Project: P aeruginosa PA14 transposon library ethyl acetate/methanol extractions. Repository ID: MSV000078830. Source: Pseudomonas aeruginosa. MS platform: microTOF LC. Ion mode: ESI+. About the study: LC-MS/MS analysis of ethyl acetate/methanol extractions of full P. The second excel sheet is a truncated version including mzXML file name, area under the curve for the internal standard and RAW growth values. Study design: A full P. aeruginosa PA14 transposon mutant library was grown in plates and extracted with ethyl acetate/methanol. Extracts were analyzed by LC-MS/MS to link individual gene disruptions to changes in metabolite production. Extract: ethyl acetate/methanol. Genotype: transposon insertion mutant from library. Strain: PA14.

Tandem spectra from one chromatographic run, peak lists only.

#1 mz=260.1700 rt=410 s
```
    133.0542 = 5
    146.0620 = 14
    147.0694 = 24
    158.0617 = 6
    159.0683 = 8
    175.0631 = 100
    176.0665 = 9
    186.0535 = 12
    188.0712 = 35
    258.1479 = 11
```

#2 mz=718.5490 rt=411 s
```
    85.1022 = 10
    111.1110 = 10
    135.1087 = 10
    137.1361 = 10
    265.2553 = 21
    299.1410 = 10
    313.2648 = 20
    577.5237 = 100
    578.5281 = 33
    579.5174 = 21
```

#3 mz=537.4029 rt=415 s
```
    150.0331 = 2
    163.1101 = 2
    260.1736 = 6
    286.1793 = 4
    288.1946 = 3
    314.2260 = 2
    369.2038 = 5
    371.2032 = 2
    489.1212 = 3
    537.3950 = 100
```

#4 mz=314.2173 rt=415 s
```
    146.0601 = 40
    147.0655 = 26
    158.0621 = 16
    159.0673 = 28
    174.0542 = 57
    175.0639 = 88
    186.0606 = 28
    188.0739 = 100
    198.0857 = 17
    312.2036 = 44
```

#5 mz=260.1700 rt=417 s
```
    146.0625 = 12
    147.0683 = 13
    148.0736 = 6
    175.0646 = 48
    176.0700 = 6
    177.0705 = 4
    186.0549 = 9
    188.0725 = 13
    258.1502 = 7
    260.1669 = 100
```

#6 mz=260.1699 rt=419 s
```
    146.0591 = 8
    147.0675 = 11
    175.0631 = 36
    176.0701 = 6
    186.0569 = 9
    188.0740 = 13
    189.0746 = 4
    202.0887 = 3
    258.1536 = 7
    260.1662 = 100
```

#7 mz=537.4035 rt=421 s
```
    159.0659 = 2
    260.1632 = 3
    278.6909 = 1
    286.1783 = 2
    330.1586 = 1
    369.2069 = 1
    454.2438 = 1
    495.2960 = 1
    535.4666 = 1
    537.3967 = 100
```

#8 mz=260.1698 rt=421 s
```
    146.0606 = 6
    147.0692 = 6
    148.0726 = 4
    159.0681 = 5
    175.0641 = 33
    176.0683 = 4
    188.0689 = 7
    189.0795 = 5
    258.1530 = 5
    260.1660 = 100
```

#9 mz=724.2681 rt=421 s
```
    399.0950 = 10
    578.4951 = 10
    667.2128 = 23
    683.2358 = 100
    684.2308 = 52
    685.2342 = 55
    685.4413 = 43
    686.2442 = 21
    686.4456 = 23
    721.3707 = 11
```

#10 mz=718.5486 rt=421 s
```
    155.0163 = 16
    221.2245 = 15
    239.2386 = 13
    265.2605 = 17
    282.2747 = 20
    313.2619 = 9
    575.5074 = 21
    576.4995 = 10
    577.5230 = 100
    578.5182 = 25
```

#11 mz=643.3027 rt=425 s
```
    235.0462 = 67
    244.1822 = 22
    280.1699 = 37
    319.1200 = 22
    434.1448 = 33
    511.1992 = 21
    537.3951 = 100
    566.2458 = 29
    641.3418 = 32
```

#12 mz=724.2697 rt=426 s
```
    333.0347 = 12
    359.0483 = 10
    667.1986 = 12
    669.1962 = 11
    683.2292 = 100
    684.2314 = 49
    685.2247 = 54
    685.4310 = 86
    686.2332 = 18
    686.4357 = 31
```

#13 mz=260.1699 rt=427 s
```
    134.0560 = 5
    146.0599 = 15
    147.0665 = 16
    159.0657 = 20
    175.0641 = 100
    176.0693 = 13
    186.0587 = 19
    188.0685 = 25
    189.0763 = 7
    258.1487 = 12
```

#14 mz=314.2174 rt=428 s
```
    146.0614 = 23
    159.0720 = 11
    174.0572 = 11
    175.0611 = 53
    186.0570 = 22
    188.0705 = 28
    189.0771 = 15
    202.0919 = 10
    225.1175 = 12
    314.2157 = 100
```

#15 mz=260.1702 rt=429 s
```
    130.0650 = 8
    146.0581 = 15
    147.0716 = 16
    158.0568 = 6
    159.0690 = 14
    175.0644 = 100
    176.0690 = 13
    186.0617 = 24
    188.0724 = 31
    189.0769 = 11
```

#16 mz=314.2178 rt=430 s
```
    146.0616 = 11
    161.9893 = 9
    172.0766 = 21
    174.0615 = 14
    175.0648 = 39
    176.0723 = 24
    186.0590 = 20
    188.0729 = 19
    189.0754 = 10
    314.2148 = 100
```

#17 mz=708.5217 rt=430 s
```
    439.2056 = 34
    495.2676 = 100
    496.2685 = 32
    551.3264 = 84
    552.3346 = 29
    553.3374 = 19
    607.3904 = 97
    608.4011 = 25
    663.4533 = 22
    664.4470 = 27
```

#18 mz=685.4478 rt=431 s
```
    116.0561 = 77
    286.1740 = 69
    446.2350 = 66
    511.7339 = 74
    551.3160 = 89
    643.3101 = 77
    644.2847 = 74
    671.9173 = 100
    681.5843 = 71
    683.5701 = 69
```

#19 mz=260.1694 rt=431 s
```
    146.0602 = 5
    147.0682 = 5
    159.0639 = 3
    175.0632 = 28
    176.0663 = 5
    186.0604 = 7
    188.0721 = 11
    189.0780 = 3
    258.1523 = 5
    260.1659 = 100
```

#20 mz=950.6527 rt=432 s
```
    286.1814 = 99
    287.1852 = 20
    288.1973 = 100
    289.1999 = 16
```

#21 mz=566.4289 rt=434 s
```
    149.0816 = 5
    186.0464 = 5
    284.1636 = 8
    286.1817 = 100
    286.8871 = 4
    287.1824 = 25
    288.1998 = 33
    289.1978 = 6
    314.2001 = 5
    563.3582 = 6
```

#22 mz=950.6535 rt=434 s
```
    286.1816 = 94
    287.1850 = 20
    288.1966 = 100
    289.1992 = 15
    290.1954 = 2
```

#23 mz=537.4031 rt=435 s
```
    93.0711 = 38
    133.0836 = 24
    258.1449 = 73
    260.1630 = 25
    277.1636 = 33
    284.1639 = 27
    286.1765 = 100
    287.1756 = 26
    369.2140 = 58
    494.3782 = 34
```

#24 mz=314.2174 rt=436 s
```
    146.0622 = 8
    147.0669 = 8
    172.0784 = 13
    175.0654 = 29
    186.0546 = 11
    188.0681 = 23
    189.0779 = 8
    212.0646 = 10
    258.1415 = 8
    314.2129 = 100
```

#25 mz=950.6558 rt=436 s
```
    286.1817 = 93
    287.1841 = 21
    288.1971 = 100
    289.1997 = 15
```

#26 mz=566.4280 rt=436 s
```
    146.0620 = 7
    240.1455 = 6
    286.1809 = 100
    287.1810 = 28
    288.1937 = 38
    289.2011 = 9
    290.2158 = 5
    314.2122 = 8
    370.0954 = 5
    564.6398 = 5
```

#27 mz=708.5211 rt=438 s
```
    383.1488 = 12
    439.2033 = 29
    495.2652 = 86
    496.2780 = 21
    537.3939 = 12
    551.3208 = 100
    552.3266 = 42
    607.3884 = 61
    608.3943 = 17
    663.4528 = 35
```

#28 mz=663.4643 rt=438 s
```
    327.0803 = 22
    383.1381 = 48
    439.1964 = 50
    440.2055 = 32
    495.2607 = 100
    496.2682 = 37
    551.3246 = 92
    552.3268 = 33
    553.3377 = 23
    607.3959 = 36
```

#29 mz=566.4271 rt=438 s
```
    146.0538 = 6
    202.0876 = 5
    286.1788 = 86
    287.1847 = 15
    288.1947 = 100
    289.1985 = 12
    298.2147 = 5
    312.3239 = 5
    367.0105 = 6
    563.3901 = 6
```

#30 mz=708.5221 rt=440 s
```
    383.1458 = 28
    439.1981 = 64
    495.2655 = 100
    496.2578 = 34
    551.3240 = 66
    552.3329 = 45
    607.3846 = 98
    608.3945 = 30
    663.4512 = 69
    664.4627 = 28
```

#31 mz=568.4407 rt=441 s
```
    159.0729 = 6
    170.0941 = 4
    172.0699 = 4
    175.0762 = 6
    198.0941 = 5
    286.1798 = 100
    287.1847 = 22
    288.1982 = 95
    289.1989 = 19
    314.2049 = 7
```

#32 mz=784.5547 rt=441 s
```
    122.0972 = 100
    123.0940 = 16
    124.0937 = 6
    452.3273 = 4
    452.8154 = 5
    495.2714 = 5
    551.3298 = 4
    552.3351 = 10
    607.3909 = 5
    685.4359 = 8
```

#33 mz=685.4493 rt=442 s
```
    275.1255 = 50
    286.1877 = 37
    496.2536 = 100
    617.4059 = 39
    643.3137 = 45
    644.3270 = 42
    664.4694 = 60
    676.7664 = 61
    683.2719 = 44
```

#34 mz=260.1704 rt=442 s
```
    130.0643 = 3
    146.0568 = 6
    147.0694 = 11
    159.0686 = 3
    175.0633 = 38
    176.0688 = 4
    188.0665 = 8
    200.1089 = 3
    258.1496 = 12
    260.1664 = 100
```

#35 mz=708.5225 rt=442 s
```
    383.1398 = 14
    439.2032 = 44
    440.2007 = 29
    495.2642 = 100
    496.2711 = 17
    551.3224 = 76
    552.3273 = 21
    607.3834 = 65
    608.3896 = 27
    663.4557 = 44
```

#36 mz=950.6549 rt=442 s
```
    286.1825 = 93
    287.1846 = 22
    288.1975 = 100
    289.1999 = 16
```

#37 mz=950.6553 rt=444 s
```
    286.1809 = 94
    287.1837 = 21
    288.1974 = 100
    289.1994 = 11
```

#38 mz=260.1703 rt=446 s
```
    146.0602 = 12
    147.0675 = 9
    159.0697 = 4
    174.0597 = 3
    175.0648 = 55
    176.0686 = 9
    186.0569 = 10
    188.0748 = 10
    258.1524 = 4
    260.1669 = 100
```

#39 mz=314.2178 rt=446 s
```
    146.0619 = 43
    159.0658 = 17
    172.0817 = 17
    174.0533 = 28
    175.0677 = 100
    186.0560 = 80
    188.0726 = 63
    200.0696 = 22
    202.0874 = 19
    272.1665 = 19
```

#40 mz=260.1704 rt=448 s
```
    146.0606 = 8
    147.0701 = 8
    159.0682 = 5
    174.0586 = 3
    175.0647 = 52
    176.0676 = 12
    186.0605 = 8
    188.0726 = 10
    258.1509 = 4
    260.1667 = 100
```

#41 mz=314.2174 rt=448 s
```
    146.0599 = 8
    172.0770 = 6
    174.0545 = 7
    175.0677 = 35
    176.0659 = 9
    177.0691 = 5
    186.0585 = 14
    188.0711 = 20
    312.1998 = 6
    314.2151 = 100
```

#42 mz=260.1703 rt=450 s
```
    146.0599 = 8
    147.0680 = 11
    159.0641 = 3
    175.0642 = 37
    176.0675 = 6
    186.0571 = 9
    188.0720 = 11
    189.0773 = 2
    258.1518 = 3
    260.1667 = 100
```

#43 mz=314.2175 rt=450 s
```
    146.0607 = 10
    147.0674 = 10
    174.0593 = 6
    175.0641 = 35
    186.0593 = 11
    188.0714 = 27
    189.0804 = 5
    202.0874 = 5
    312.2000 = 15
    314.2130 = 100
```

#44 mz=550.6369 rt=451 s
```
    186.0559 = 9
    260.1633 = 29
    284.2615 = 12
    286.1758 = 22
    289.2048 = 15
    296.1948 = 9
    298.3433 = 16
    507.0880 = 11
    547.8800 = 11
    550.6317 = 100
```

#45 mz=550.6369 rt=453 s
```
    158.0941 = 10
    159.0653 = 10
    244.1333 = 9
    286.1762 = 37
    287.1797 = 9
    288.2016 = 13
    298.3515 = 15
    299.3456 = 10
    548.3721 = 11
    550.6310 = 100
```

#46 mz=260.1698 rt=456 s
```
    146.0605 = 21
    147.0671 = 30
    148.0729 = 7
    159.0693 = 11
    162.0568 = 8
    175.0630 = 100
    176.0670 = 19
    186.0570 = 24
    188.0734 = 20
    258.1497 = 14
```

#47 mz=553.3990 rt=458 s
```
    263.1987 = 5
    313.1803 = 100
    314.1828 = 19
    550.6191 = 4
    551.6289 = 4
```

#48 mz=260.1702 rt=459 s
```
    146.0610 = 23
    147.0665 = 26
    159.0686 = 10
    162.0562 = 9
    175.0637 = 100
    176.0664 = 11
    186.0552 = 31
    188.0740 = 15
    189.0848 = 9
    258.1486 = 11
```

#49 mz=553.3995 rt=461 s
```
    263.1968 = 5
    313.1827 = 100
    314.1858 = 12
    315.1798 = 5
    550.6263 = 2
```

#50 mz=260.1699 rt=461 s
```
    146.0624 = 17
    147.0676 = 18
    159.0713 = 10
    162.0534 = 7
    175.0634 = 100
    176.0697 = 12
    186.0553 = 35
    187.0566 = 8
    188.0703 = 33
    258.1495 = 24
```

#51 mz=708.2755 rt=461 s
```
    317.0338 = 12
    333.0454 = 10
    383.0823 = 11
    433.1188 = 12
    651.2054 = 17
    667.2380 = 100
    668.2422 = 39
    669.2324 = 56
    670.2407 = 13
    671.2167 = 8
```

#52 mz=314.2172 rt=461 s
```
    146.0617 = 23
    147.0653 = 20
    162.0615 = 18
    174.0584 = 29
    175.0622 = 100
    176.0704 = 18
    184.0825 = 26
    188.0713 = 68
    189.0762 = 42
    216.1054 = 18
```

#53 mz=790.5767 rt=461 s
```
    258.1504 = 16
    260.1656 = 100
    261.1700 = 17
```

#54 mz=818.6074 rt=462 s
```
    286.1816 = 82
    287.1850 = 22
    288.1983 = 100
    289.1996 = 16
    290.2032 = 4
```

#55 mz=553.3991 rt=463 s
```
    263.2002 = 4
    312.1689 = 3
    313.1821 = 100
    314.1846 = 10
    315.1810 = 3
    550.6254 = 4
```

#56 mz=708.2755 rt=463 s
```
    333.0648 = 5
    383.0802 = 9
    433.1173 = 7
    651.2070 = 15
    667.2390 = 100
    667.7444 = 6
    668.2456 = 18
    669.2373 = 30
    670.2327 = 6
    685.2537 = 6
```

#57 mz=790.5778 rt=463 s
```
    124.0871 = 2
    258.1517 = 17
    259.1558 = 2
    260.1662 = 100
    260.9653 = 2
    261.1714 = 18
    286.1856 = 3
    379.8969 = 2
    413.2607 = 2
    684.0339 = 2
```

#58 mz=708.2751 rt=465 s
```
    299.0267 = 7
    317.0462 = 6
    383.0862 = 6
    385.0833 = 7
    595.1430 = 6
    651.2022 = 14
    667.2397 = 100
    668.2435 = 44
    669.2355 = 43
    670.2404 = 11
```

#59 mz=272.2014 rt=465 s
```
    147.0656 = 17
    159.0678 = 44
    172.0764 = 34
    175.0614 = 41
    184.0756 = 35
    185.0873 = 15
    186.0564 = 23
    188.0696 = 17
    270.1853 = 71
    272.1998 = 100
```

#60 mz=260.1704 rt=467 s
```
    146.0640 = 23
    147.0695 = 22
    162.0535 = 13
    175.0633 = 100
    176.0662 = 35
    186.0610 = 23
    188.0717 = 19
    189.0775 = 12
    202.0888 = 10
    258.1508 = 16
```
